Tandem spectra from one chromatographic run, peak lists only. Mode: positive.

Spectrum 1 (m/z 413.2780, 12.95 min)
strong (>30%): 326.9747 116.0582
medium (5-30%): 327.9708 135.1219 73.0522 88.0272 328.9689 267.0096 219.1881 296.9280 128.1485 172.1219 119.0024 187.0747 289.9478 395.3167 117.0404 185.1063 301.1568
weak (<5%): 171.0864 69.0741 142.0853 157.1056 340.2319 129.0885 216.1395 224.0956 324.3777 99.0353 121.0256 213.2085 148.1140 189.0489 275.1594 399.0230

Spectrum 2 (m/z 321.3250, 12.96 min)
strong (>30%): 248.9966 265.0271 281.0609 95.0901 81.0731
medium (5-30%): 207.0398 249.9961 266.0284 205.0241 93.0718 83.0901 282.0614 267.0159 283.0565 91.0581 250.9722 250.9992 79.0604 109.1031 107.0905 77.0435 73.0508 207.0240 67.0574 69.0739 135.1211 206.0295 176.9939 222.9473 192.9868
weak (<5%): 111.1236 208.0487 149.1379 190.9984 179.0137

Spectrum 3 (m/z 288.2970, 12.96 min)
strong (>30%): 106.0896 88.0788 288.2951 70.0678
medium (5-30%): 248.9945 102.0964 270.2882 178.9700 195.1207 250.9724 205.0121 244.2704 108.0680 226.2587 276.0620 220.0091 85.1074 179.0101
weak (<5%): 107.0866 132.0394 86.1038 191.0661

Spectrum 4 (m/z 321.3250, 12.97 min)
strong (>30%): 248.9969 265.0278 281.0593
medium (5-30%): 266.0287 249.9928 207.0346 205.0228 95.0895 93.0748 97.1054 91.0578 81.0735 79.0589 250.9901 191.0078 73.0502 283.0600 250.9623 107.0891 83.0889 77.0427 282.0565 251.9722 69.0780 208.0407 220.9689
weak (<5%): 267.0073 67.0561 268.0110

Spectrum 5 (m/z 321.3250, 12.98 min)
strong (>30%): 248.9957 265.0284 281.0593 95.0909
medium (5-30%): 81.0727 205.0223 249.9978 250.9929 91.0571 69.0727 267.0276 107.0882 207.0382 266.0302 191.0079 109.1056 84.0913 283.0587 93.0745 67.0569 79.0604 193.0113 121.1076 192.9870 250.9769 83.0900 77.0409 97.1048 267.0024
weak (<5%): 206.0208

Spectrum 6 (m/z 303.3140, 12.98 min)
strong (>30%): 93.0744 248.9941 91.0582 121.1065 107.0887
medium (5-30%): 79.0585 249.9997 256.2728 265.0259 109.1072 174.0748 95.0952 105.0776 135.1200 67.0555 94.0764 102.0924 229.9283 236.9538 249.0235 219.0291 191.0079 123.1181 81.0718 252.9904 120.0922 205.0272 220.9636 95.0873 108.0973 179.0055 283.0465 89.0326 147.1266 106.0777 154.9872

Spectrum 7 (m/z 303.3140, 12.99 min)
strong (>30%): 93.0720 91.0584 248.9953 79.0592 81.0720 77.0412
medium (5-30%): 205.0214 107.0895 135.1194 95.0889 88.0773 195.0007 249.9921 109.1051 256.2683 179.0057 65.0433 256.2569 122.1121 121.1001 176.9836 223.0218 266.0303 265.0263 176.9941
weak (<5%): 106.0650 119.0714 136.0768 267.0171 136.1264 84.0901 105.0765 129.0711 254.9339 261.1136 144.0835

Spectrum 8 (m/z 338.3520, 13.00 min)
strong (>30%): 83.0892 93.0736 95.0893 97.1048 81.0736 107.0895 69.0734 79.0578 97.0687 121.1052 109.1053 135.1215 91.0577
medium (5-30%): 100.0795 111.0844 67.0577 77.0425 86.0637 111.1211 114.0958 125.1004 71.0891 83.0529 149.1380 85.1046 86.1015 296.3402 72.0848 96.0907 84.0915 123.1207 105.0745 98.1067 100.1162 139.1174 55.0568

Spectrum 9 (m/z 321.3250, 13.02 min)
strong (>30%): 248.9938 265.0274 81.0730 95.0886 281.0595 83.0880 93.0732 109.1022
medium (5-30%): 69.0738 97.1055 249.9969 250.9849 266.0288 191.0084 91.0590 79.0579 205.0242 97.0683 267.0228 107.0904 67.0584 73.0505 207.0392 121.1071 282.0646 192.9864 105.0714 135.1226 123.1241 96.0931
weak (<5%): 55.0592 111.0835 185.1377 111.1197 266.0151 92.0620

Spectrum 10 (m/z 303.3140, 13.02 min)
strong (>30%): 93.0708 91.0589 77.0418 121.1083 95.0882 81.0713 79.0571
medium (5-30%): 107.0899 135.1223 212.2381 248.9864 249.9997 105.0722 109.1027 205.0257 223.9554 83.0918 178.9753 249.0034 67.0586 118.0899 80.0602 222.9366 137.1375 213.2396 268.2933 251.9713 191.0153 80.0221 175.0578
weak (<5%): 181.1041 249.0193 119.0156 88.0795 106.0724 134.9945

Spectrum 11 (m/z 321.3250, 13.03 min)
strong (>30%): 248.9962 265.0272 95.0886 81.0729 67.0590 281.0589
medium (5-30%): 109.1048 93.0733 205.0239 97.1047 107.0893 249.9942 83.0902 69.0733 207.0456 79.0576 267.0115 266.0284 250.9754 192.9892 135.1209 121.1032 250.9921 77.0419 191.0019 283.0533 91.0589 80.0624 73.0502 94.0770 97.0690 267.0300 108.0914 85.1011 192.0019 179.0022

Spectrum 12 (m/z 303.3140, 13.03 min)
strong (>30%): 93.0738 91.0573 248.9932 121.1076 79.0569 95.0893 135.1203 77.0443 107.0896 105.0754 81.0734
medium (5-30%): 111.0411 109.1074 205.0284 264.9727 67.0583 207.0035 135.0845 119.0887 266.9991 191.0076 194.0126 109.0979 92.0666 97.0984 168.1624 182.9875 96.0929 160.0875 107.1361 257.2809 192.9968 198.1325 202.0993 250.9862 69.0732
